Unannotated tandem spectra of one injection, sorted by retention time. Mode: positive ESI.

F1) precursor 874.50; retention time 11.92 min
274.0947[511] 577.5145[291] 850.4706[640] 850.7570[530] 851.3755[287] 851.7662[576] 852.5333[561] 853.3657[385]
855.2220[480] 855.4551[386] 855.6977[288] 856.9433[287] 857.8500[337] 858.0448[338] 858.9821[435] 859.4329[417]
860.3491[354] 861.2232[288] 862.4402[307] 862.5183[323] 863.3773[290] 865.2241[354] 865.5563[548] 866.5234[999]
867.9585[307] 868.1998[321] 868.5176[647] 869.1822[290] 872.2659[322] 872.9667[322]

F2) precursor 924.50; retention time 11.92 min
274.0927[571] 900.2780[453] 900.9931[472] 901.2525[556] 901.4315[822] 902.3209[538] 906.1749[454] 906.3583[455]
910.5664[757] 917.7687[475] 919.6300[803] 919.7832[458] 920.0744[999] 920.9095[478] 921.2175[605] 921.3824[521]

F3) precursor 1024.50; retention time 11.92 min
274.0910[400] 944.2036[415] 959.6802[419] 992.1715[473] 997.3650[379] 1001.5158[431] 1003.5158[571] 1004.6420[999]
1006.2734[429] 1007.5198[381] 1009.0860[433] 1009.5795[721] 1010.0283[433] 1011.4610[937] 1012.8098[864] 1015.3880[604]
1015.5188[698] 1016.2826[383] 1016.4048[650] 1016.5327[456] 1017.5247[385] 1018.2845[383] 1018.6254[527] 1019.1934[480]
1019.4506[456] 1019.5606[968] 1020.5516[384] 1021.8072[579] 1022.3750[410]

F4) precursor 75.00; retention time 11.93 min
51.0227[73] 53.0015[49] 53.0382[59] 59.0508[999] 60.0537[112] 60.0803[63] 61.0399[132] 68.0494[44]
69.0438[237] 70.0655[56] 72.0809[92]

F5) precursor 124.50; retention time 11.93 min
53.0383[42] 55.0538[52] 56.0498[74] 58.0637[626] 59.0476[364] 59.0705[140] 60.0509[58] 65.0378[212]
67.0518[76] 70.0629[88] 71.0473[44] 72.0800[124] 73.0631[189] 77.0394[87] 78.0384[103] 79.0560[41]
81.0707[89] 84.0832[80] 84.9583[43] 91.0547[83] 93.0633[78] 100.0806[46] 107.0586[60] 108.0495[48]
108.0787[79] 109.0079[61] 114.0655[50] 114.8977[49] 115.0515[75] 115.0826[87] 117.0678[76] 118.0859[999]
119.0350[78] 119.0871[70] 121.0311[83] 122.0847[58]

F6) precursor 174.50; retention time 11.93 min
55.0549[247] 59.0499[413] 73.0675[269] 77.0391[358] 91.0528[283] 93.0682[412] 105.0715[475] 107.0492[364]
112.9004[236] 114.9602[657] 117.0673[341] 128.0639[377] 129.0648[250] 130.0699[358] 133.0660[320] 135.0452[905]
136.0380[343] 136.0985[259] 142.0658[462] 142.9967[999] 143.0737[351] 147.1220[270] 149.0245[994] 150.0249[360]
150.0935[270] 151.0350[361] 155.0796[412] 157.0925[885] 161.0951[352] 162.1143[681] 163.0425[705] 166.0713[286]
167.1082[286] 170.1045[240] 171.1467[241] 172.1163[289]

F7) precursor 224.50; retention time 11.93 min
55.0551[108] 69.0691[107] 73.0644[161] 91.0552[252] 105.0700[110] 117.0690[128] 129.0657[135] 130.0696[129]
133.1010[222] 145.1022[234] 146.0632[171] 149.0244[999] 155.0717[174] 159.0667[320] 160.0807[108] 165.0582[153]
173.0804[177] 175.1214[141] 177.0565[200] 178.1469[171] 185.1196[116] 193.1244[186] 195.1375[142] 199.1713[158]
203.0744[176] 205.1578[514] 206.1642[209] 206.1991[147] 207.1690[108] 214.0947[134] 214.1617[109] 217.1078[142]
219.1750[144] 220.1777[144] 221.1143[127] 222.1110[265]

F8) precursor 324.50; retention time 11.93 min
85.0286[142] 112.8948[112] 187.1212[153] 200.1031[90] 213.0968[139] 215.1185[999] 216.1208[156] 227.1173[185]
241.1004[247] 255.1132[374] 255.1647[103] 267.0791[91] 269.1286[300] 271.1088[103] 283.1084[454] 284.1112[102]
285.1173[113] 287.1362[168] 297.1279[215] 299.1423[137] 301.1481[239] 302.2362[161] 303.2287[101] 307.1244[90]
309.2088[94] 311.1266[386] 312.1259[95] 313.1376[175] 313.2460[98] 314.2292[478] 315.1348[940] 316.1444[242]
317.1245[146] 318.1354[92] 319.1157[99] 321.1360[278]

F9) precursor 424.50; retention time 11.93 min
112.8968[46] 149.0242[47] 185.1184[150] 221.0874[42] 227.1847[52] 254.2037[56] 295.1077[42] 321.2608[134]
339.2703[174] 340.2714[56] 385.3159[55] 392.3247[40] 402.2814[60] 403.1530[41] 403.3318[61] 406.2967[43]
407.2145[47] 409.1945[79] 410.1862[43] 411.2502[41] 412.2742[41] 413.1218[57] 413.2398[47] 414.0738[50]
414.3027[999] 415.2567[45] 415.3073[271] 416.3236[73]

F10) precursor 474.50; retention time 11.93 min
133.0933[157] 147.0641[330] 221.0827[306] 281.0520[182] 295.1049[250] 341.0176[999] 342.0171[342] 343.0208[258]
369.1213[360] 414.2993[233] 415.3039[197] 429.0908[829] 430.0890[332] 430.2973[182] 431.2829[201] 432.0801[251]
445.1197[811] 446.1223[409] 447.1090[281] 450.2111[160] 451.2052[218] 453.2199[475] 454.1942[173] 454.2914[437]
455.3344[192] 457.1780[232] 459.1865[414] 460.2847[182] 462.1384[416] 463.2518[169] 464.1387[175] 465.1926[215]
466.1857[189] 467.1693[220] 470.2705[492] 471.2770[432]

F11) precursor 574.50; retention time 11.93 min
197.0804[372] 355.2610[543] 356.2677[400] 357.2768[947] 358.2788[344] 373.2710[585] 379.2101[484] 385.3121[999]
416.3433[583] 470.2711[740] 547.3136[320] 549.2816[407] 551.2305[873] 553.3298[356] 554.3083[338] 555.2680[679]
557.2169[355] 561.2740[556] 561.3400[755] 562.3387[466] 563.2843[737] 563.4181[359] 564.1938[432] 565.2586[325]
566.2201[524] 566.3152[342] 567.2296[576] 568.2555[363] 569.2651[488] 569.3336[670] 571.3110[490] 572.3862[325]

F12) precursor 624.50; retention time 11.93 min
174.8864[132] 221.0851[192] 355.0710[633] 356.0718[331] 385.3093[697] 403.3161[407] 414.3035[141] 421.3375[147]
439.3398[191] 461.3217[187] 579.3554[263] 580.3411[163] 585.3333[154] 597.3700[214] 602.2394[141] 605.2768[161]
606.1963[303] 606.3077[166] 607.3058[363] 609.3073[240] 610.1799[999] 610.3223[133] 611.1898[667] 612.1860[438]
613.1923[172] 615.3998[543] 617.2637[158] 617.4736[158] 618.3782[226] 619.3972[153] 619.5027[232] 620.3806[158]
620.4948[167] 621.2912[138] 622.1476[149]

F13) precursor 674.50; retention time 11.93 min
315.1014[115] 333.1447[87] 429.0938[91] 461.1606[154] 477.2991[122] 479.1674[96] 511.1975[108] 529.2061[253]
530.2031[80] 547.2283[116] 587.2166[82] 629.2247[147] 630.2233[142] 647.2363[132] 650.3324[137] 651.3448[104]
652.3422[81] 653.3286[999] 654.3400[435] 655.3271[221] 656.3291[104] 657.3482[107] 659.3578[109] 660.1660[163]
662.3152[94] 663.2700[120] 663.4089[79] 665.2675[202] 666.2691[110] 668.2524[82] 668.3533[108] 669.2814[172]
670.3898[88] 671.2254[77] 671.3149[85] 672.2836[85]

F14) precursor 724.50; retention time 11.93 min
311.0168[168] 313.0159[72] 499.1219[94] 515.1010[461] 516.1161[92] 517.1191[242] 687.2147[102] 701.3810[181]
702.2391[178] 702.3820[129] 703.2016[122] 703.4174[89] 704.2142[126] 705.2249[133] 706.2433[137] 707.3761[74]
708.4437[86] 709.2979[164] 711.2723[93] 711.3596[74] 713.2645[82] 714.3679[75] 719.4215[71] 721.2090[999]
721.3270[128] 722.2117[301] 722.3353[165]

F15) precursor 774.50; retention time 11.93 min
691.2520[346] 751.0740[429] 751.2057[823] 751.3008[500] 751.4092[756] 751.5275[412] 751.6428[428] 753.2875[480]
755.3851[999] 755.7525[377] 755.9830[308] 756.0818[378] 756.1976[292] 756.3973[638] 757.4293[431] 758.2479[686]
758.4120[327] 759.2397[655] 759.6050[363] 760.2003[345] 761.3781[483] 762.0804[309] 762.4420[414] 763.3809[449]
765.2310[398] 765.3292[344] 766.2227[398] 766.6985[329] 767.2271[344] 767.4044[469] 768.4174[413] 768.6872[346]
769.5622[448] 770.4274[589] 771.3105[345]

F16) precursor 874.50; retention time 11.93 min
274.0945[574] 292.1048[368] 577.5331[365] 849.4869[504] 851.2280[442] 852.3683[363] 854.7206[402] 855.0819[607]
855.3337[424] 855.8522[812] 856.5346[526] 857.4055[894] 857.5792[528] 857.8517[366] 859.1861[363] 859.6905[363]
860.3373[528] 860.6125[487] 860.9193[548] 861.4586[914] 863.2054[364] 863.8445[367] 865.2051[365] 865.5007[347]
866.5212[999] 867.4449[511] 867.6590[405] 870.3472[671] 871.3904[449] 872.0712[388] 872.4910[530]

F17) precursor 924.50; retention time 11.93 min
274.0953[414] 664.3780[459] 901.1423[386] 903.4340[999] 905.3788[843] 906.9443[442] 910.5576[367] 911.5453[750]
915.1650[483] 915.4149[407] 915.4821[370] 918.6202[385] 919.6719[618]

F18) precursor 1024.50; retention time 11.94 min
274.0907[560] 953.4517[443] 954.0984[470] 1002.7927[808] 1005.5134[510] 1005.9465[557] 1006.2734[410] 1006.4799[658]
1007.5013[457] 1008.3950[507] 1009.5589[767] 1011.5389[947] 1013.2166[637] 1013.5101[914] 1014.3083[762] 1015.4988[409]
1016.4333[539] 1017.4432[917] 1018.4305[462] 1018.5817[512] 1019.3442[459] 1019.5462[999] 1019.8329[436] 1021.2236[539]
1021.7495[410] 1022.0505[510] 1022.5770[436] 1022.9824[825]

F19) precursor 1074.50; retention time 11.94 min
274.0895[999] 292.1012[473] 1052.5121[472] 1053.3569[485] 1054.3832[471] 1057.0662[457] 1057.1808[408] 1057.5017[456]
1058.9600[390] 1059.4733[328] 1060.5007[454] 1061.5295[521] 1061.8235[393] 1062.0776[410] 1064.0541[553] 1064.4705[344]
1064.5725[573] 1065.4999[540] 1066.9583[390] 1067.4812[572] 1067.6761[538] 1072.7495[329] 1072.9172[625]

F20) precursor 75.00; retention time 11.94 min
53.0009[160] 53.0376[59] 54.0029[43] 56.0502[67] 59.0486[999] 60.0541[147] 60.0795[51] 61.0311[126]
67.0477[60] 69.0435[208]

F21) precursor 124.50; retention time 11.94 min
55.0562[41] 56.0503[45] 57.0691[64] 58.0272[121] 58.0657[515] 59.0500[328] 59.0732[147] 60.0501[75]
65.0382[202] 67.0496[73] 70.0656[67] 72.0820[102] 73.0658[137] 86.0961[42] 89.0582[75] 91.0578[67]
93.0580[67] 102.0881[40] 105.0689[61] 106.0705[46] 107.0694[154] 108.0807[114] 109.0122[78] 112.9021[42]
114.0900[81] 115.0557[85] 118.0864[999] 119.0891[104] 120.0458[121] 120.0803[43] 121.0276[77] 121.0674[44]
122.0989[160]

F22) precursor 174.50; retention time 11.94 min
68.9906[263] 73.0642[270] 77.0393[286] 84.9586[231] 91.0556[250] 105.0704[539] 107.0506[539] 114.9612[548]
121.0318[239] 128.0621[222] 131.0825[286] 132.0807[225] 133.0673[276] 135.0459[999] 135.0969[326] 141.0531[233]
141.9613[323] 142.0656[234] 142.9940[742] 149.0235[558] 149.1207[237] 152.0693[242] 153.1303[348] 157.0862[326]
158.0975[519] 159.0737[260] 160.0951[372] 161.0977[275] 162.1156[346] 163.0423[250] 163.1204[416] 164.1335[322]
165.0638[250] 170.0972[369] 171.0920[254] 171.1509[256]

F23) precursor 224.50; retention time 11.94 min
73.0644[216] 77.0370[211] 89.0620[118] 91.0521[174] 93.0681[145] 95.0872[137] 121.0619[226] 128.0587[147]
129.0662[244] 131.0818[212] 133.0958[179] 136.1134[139] 140.9991[214] 147.1113[194] 149.0231[999] 149.0584[167]
155.0665[149] 159.0637[498] 163.0386[140] 165.0532[430] 169.0928[155] 173.0793[270] 177.1231[286] 179.0997[141]
188.0707[219] 189.1304[124] 200.1496[127] 203.0600[121] 205.1579[969] 207.1675[245] 211.1327[305] 217.1100[265]
219.1244[178] 219.1739[148] 220.1811[245] 222.1123[209]

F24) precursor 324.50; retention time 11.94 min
85.0264[139] 112.8935[111] 177.1216[76] 187.1204[95] 201.0484[75] 211.0895[145] 212.0952[110] 213.1022[84]
214.1153[89] 215.1160[742] 216.1202[115] 227.1139[168] 240.0921[87] 241.0938[384] 242.1004[124] 253.0963[86]
255.1143[355] 269.1264[194] 283.1060[724] 284.1121[132] 285.1177[79] 287.1338[163] 297.1207[204] 299.1406[138]
301.1507[177] 302.1470[88] 302.2278[142] 305.1349[73] 311.1256[298] 312.1249[106] 314.2301[386] 314.3092[73]
315.1322[999] 315.2313[90] 316.1365[260] 317.1358[86]

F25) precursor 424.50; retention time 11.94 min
112.8960[42] 133.0994[41] 149.0233[41] 159.1168[55] 185.1183[70] 201.1647[45] 295.1023[54] 321.2607[101]
339.2692[145] 383.1490[46] 385.3159[89] 393.1748[49] 401.1840[43] 401.2470[51] 402.2320[43] 402.2911[42]
403.1800[59] 406.1401[50] 407.2274[51] 409.1950[136] 410.2095[62] 411.2180[54] 413.1243[76] 413.2696[56]
414.3024[999] 415.3019[256] 416.3092[60] 419.1800[40] 421.2629[51]

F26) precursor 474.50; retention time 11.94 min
133.0872[99] 147.0646[175] 149.0410[95] 207.0336[106] 221.0840[160] 281.0503[156] 295.1073[113] 324.9846[107]
339.2563[143] 341.0165[999] 342.0129[393] 343.0233[154] 369.1175[133] 414.3093[110] 415.3000[134] 429.0883[589]
430.0948[268] 430.2911[132] 431.0889[132] 432.0790[165] 443.1612[96] 443.2526[116] 445.1201[719] 446.1199[433]
447.1188[176] 453.2050[110] 454.2914[280] 455.2903[152] 457.1676[149] 460.3021[102] 462.1472[192] 463.1551[192]
464.1639[196] 467.3102[188] 470.2703[292] 471.2673[142]

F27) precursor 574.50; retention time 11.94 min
355.2614[570] 357.2738[999] 370.1283[256] 373.2758[617] 385.3099[727] 470.2705[461] 471.2763[303] 543.3218[299]
549.2922[328] 551.2308[408] 553.2385[250] 553.3185[474] 555.1816[262] 556.2726[579] 558.2996[262] 559.2346[238]
559.4815[422] 561.2311[318] 561.3239[504] 562.3340[490] 563.2800[664] 567.2219[265] 567.3262[267] 569.2924[492]
570.2659[280] 572.2704[254]

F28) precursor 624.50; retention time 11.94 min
221.0815[209] 281.0508[155] 355.0734[677] 356.0764[230] 385.3081[584] 403.3211[430] 414.3044[242] 421.3272[155]
432.3107[147] 439.3466[170] 561.3447[155] 579.3559[252] 585.3315[204] 597.3632[286] 598.3683[143] 601.2325[156]
603.2322[148] 605.2925[135] 606.1726[140] 606.3447[266] 607.2950[377] 608.1941[161] 609.3072[178] 610.1872[999]
611.1846[542] 612.1816[366] 613.1893[217] 613.3364[247] 615.2780[140] 615.3683[260] 615.4359[154] 616.3698[243]
617.4651[149] 619.2848[188] 619.4995[210] 620.4904[210]

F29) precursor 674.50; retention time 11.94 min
315.1003[132] 333.1465[99] 341.0146[76] 429.0899[76] 461.1522[130] 477.3015[159] 479.1738[84] 511.1980[83]
529.2070[176] 530.2094[70] 531.2216[89] 547.2168[77] 605.2294[75] 629.2266[194] 647.2286[121] 650.3348[82]
651.1936[94] 651.3423[202] 652.3391[133] 653.3282[999] 654.3362[312] 655.3279[223] 656.3600[101] 657.3466[134]
660.1661[90] 661.2332[132] 662.2986[76] 663.2855[87] 664.3135[83] 665.2573[100] 665.3328[92] 667.3498[102]
668.2701[121] 669.2786[92] 671.3080[166] 672.2636[97]

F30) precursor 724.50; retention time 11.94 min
311.0129[157] 499.0975[100] 515.1013[481] 516.1054[97] 517.1215[211] 693.3807[113] 701.2467[94] 701.4103[141]
702.1179[113] 703.1964[104] 703.2489[123] 704.2117[94] 705.1576[113] 705.2316[199] 705.3224[90] 706.2313[194]
707.4102[104] 709.1747[152] 711.3111[105] 712.1677[143] 712.2814[138] 713.2773[100] 713.3527[100] 716.1284[95]
716.3533[114] 718.1064[95] 719.4396[163] 720.0365[100] 721.2114[999] 721.3541[188] 722.2189[437]

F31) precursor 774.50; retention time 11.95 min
281.0485[235] 336.6860[300] 750.8679[286] 751.0820[514] 751.1893[625] 751.2924[578] 751.4120[675] 751.5169[384]
751.7427[240] 755.3676[627] 755.4152[465] 755.8556[225] 756.3934[836] 757.3516[932] 758.2195[999] 758.4453[401]
759.1541[242] 759.2173[790] 759.3510[242] 760.2050[758] 762.2837[354] 763.0681[242] 763.1802[226] 763.2515[256]
764.1050[386] 764.4458[256] 764.5001[224] 764.7465[242] 766.0905[257] 766.2555[225] 767.3997[257] 768.3480[243]
770.2531[340] 771.2882[259] 771.3507[404] 772.3386[277]

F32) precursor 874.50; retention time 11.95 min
274.0939[589] 551.4887[503] 844.4949[429] 847.5099[430] 850.4643[363] 850.5686[434] 851.7580[431] 852.3561[747]
853.7705[431] 853.9355[388] 854.3400[480] 854.4656[553] 854.9628[459] 855.3545[412] 855.4083[410] 855.7265[384]
855.8414[384] 857.4817[625] 857.7116[673] 858.4554[531] 860.3494[582] 860.5288[364] 861.1589[364] 862.5129[386]
863.3847[535] 864.4340[752] 865.3469[386] 865.5310[434] 866.5435[999] 867.3920[607] 867.5378[365] 868.4449[364]
870.4434[484] 871.1477[340] 871.4811[582] 872.0524[388]

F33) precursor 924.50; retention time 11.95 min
808.3087[468] 901.3826[718] 902.5822[822] 902.7065[747] 907.2823[447] 908.4696[694] 910.5681[999] 911.5847[448]
917.5258[601] 918.0004[527] 919.3472[499] 919.9537[628] 922.1682[453] 922.9690[653]

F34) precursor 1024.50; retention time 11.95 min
274.0896[489] 796.4598[479] 959.9506[526] 960.1039[500] 1000.5734[483] 1004.7993[478] 1005.0634[897] 1005.4776[538]
1005.9725[605] 1006.6131[479] 1007.1403[658] 1007.3497[634] 1009.3287[781] 1009.4763[539] 1009.6343[691] 1010.5958[480]
1011.5972[599] 1012.5040[726] 1012.8867[754] 1013.4017[540] 1013.6329[604] 1014.0241[780] 1015.3671[721] 1016.1163[601]
1016.4325[754] 1017.0258[541] 1017.5544[635] 1018.0453[546] 1018.2258[696] 1018.5779[785] 1019.0515[481] 1019.5813[514]
1020.5529[999] 1021.1855[579] 1021.6624[844] 1022.5729[784]

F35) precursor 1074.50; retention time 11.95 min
204.0874[267] 274.0896[999] 292.0995[418] 1050.6902[274] 1052.0535[253] 1052.4010[286] 1055.7264[298] 1056.5265[285]
1059.0470[398] 1059.5549[264] 1061.0582[397] 1061.6215[265] 1063.2964[330] 1065.3583[264] 1065.5464[453] 1065.9702[277]
1067.4844[264] 1068.3694[264]

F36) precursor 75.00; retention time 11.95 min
53.0027[227] 59.0497[999] 60.0490[55] 61.0272[84] 69.0444[47] 70.0642[69] 72.0449[65]

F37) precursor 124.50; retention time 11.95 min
55.0519[125] 56.0480[59] 58.0637[999] 59.0472[367] 59.0723[236] 60.0391[106] 61.0491[154] 65.0378[369]
67.0520[173] 69.0709[92] 70.0637[65] 72.0796[296] 73.0635[168] 77.0366[205] 79.0516[185] 81.0695[70]
84.0458[47] 84.9552[66] 86.0551[60] 91.0518[68] 93.0521[144] 95.0728[50] 103.0525[79] 106.0643[53]
107.0536[67] 107.0729[208] 108.0779[183] 109.0111[54] 109.0727[94] 114.0660[83] 114.0921[69] 116.0711[57]
118.0858[842] 119.0849[143] 121.0275[150] 122.0938[158]

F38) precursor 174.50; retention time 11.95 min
73.0648[236] 81.0678[239] 84.9590[411] 93.0678[245] 103.0523[345] 105.0684[327] 109.0655[242] 114.9584[467]
117.0719[275] 121.0301[245] 121.0612[303] 123.0780[305] 125.0980[345] 132.0793[315] 133.0662[319] 135.0435[999]
142.0589[252] 142.9912[737] 149.0226[804] 149.0886[349] 149.1258[246] 152.0535[275] 152.1446[365] 153.0695[236]
155.0586[367] 156.0393[291] 157.0874[492] 158.0921[307] 161.0944[268] 162.1132[541] 163.0412[352] 163.1218[269]
167.1062[409] 169.1214[275] 170.0935[540] 171.1479[248]

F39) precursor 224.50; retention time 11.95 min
69.0697[117] 77.0387[136] 91.0519[130] 93.0688[234] 105.0679[134] 121.0255[117] 129.0692[176] 130.0655[143]
131.0830[277] 133.0983[134] 144.0789[162] 145.0643[116] 145.0985[164] 147.0746[148] 149.0208[718] 151.1040[166]
155.0646[210] 159.0630[428] 165.0501[236] 166.0691[125] 173.0856[164] 175.1092[147] 177.0512[135] 177.1268[258]
193.1249[155] 203.0697[179] 205.1558[999] 206.1548[306] 207.1573[167] 209.1505[119] 212.1345[127] 214.0945[191]
217.1056[214] 219.1711[395] 220.1803[431] 222.1118[152]

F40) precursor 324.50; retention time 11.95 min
85.0281[100] 112.8947[68] 114.8937[51] 187.1239[75] 199.0941[53] 210.0895[59] 212.0993[102] 213.1002[122]
214.1119[71] 215.1186[406] 216.1218[49] 226.0740[52] 227.1178[138] 240.0909[84] 241.0962[485] 242.1015[69]
255.1148[282] 255.1603[60] 256.1175[57] 269.1295[190] 283.1096[868] 284.1097[218] 285.1221[69] 287.1382[136]
297.1244[137] 299.1437[50] 301.1436[56] 302.2375[77] 309.1963[52] 311.1271[321] 313.1664[85] 314.2352[212]
315.1361[999] 316.1382[215] 317.1425[86] 321.1261[70]

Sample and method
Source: Homo sapiens
Mass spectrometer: TripleTOF 5600+
Method: SWATH positive mode
Material: serum
Clinical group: NASH with hepatocellular carcinoma
Data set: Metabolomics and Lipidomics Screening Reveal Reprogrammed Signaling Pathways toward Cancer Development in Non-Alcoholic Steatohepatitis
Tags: NASH, HCC, Cancer, Metabolomics
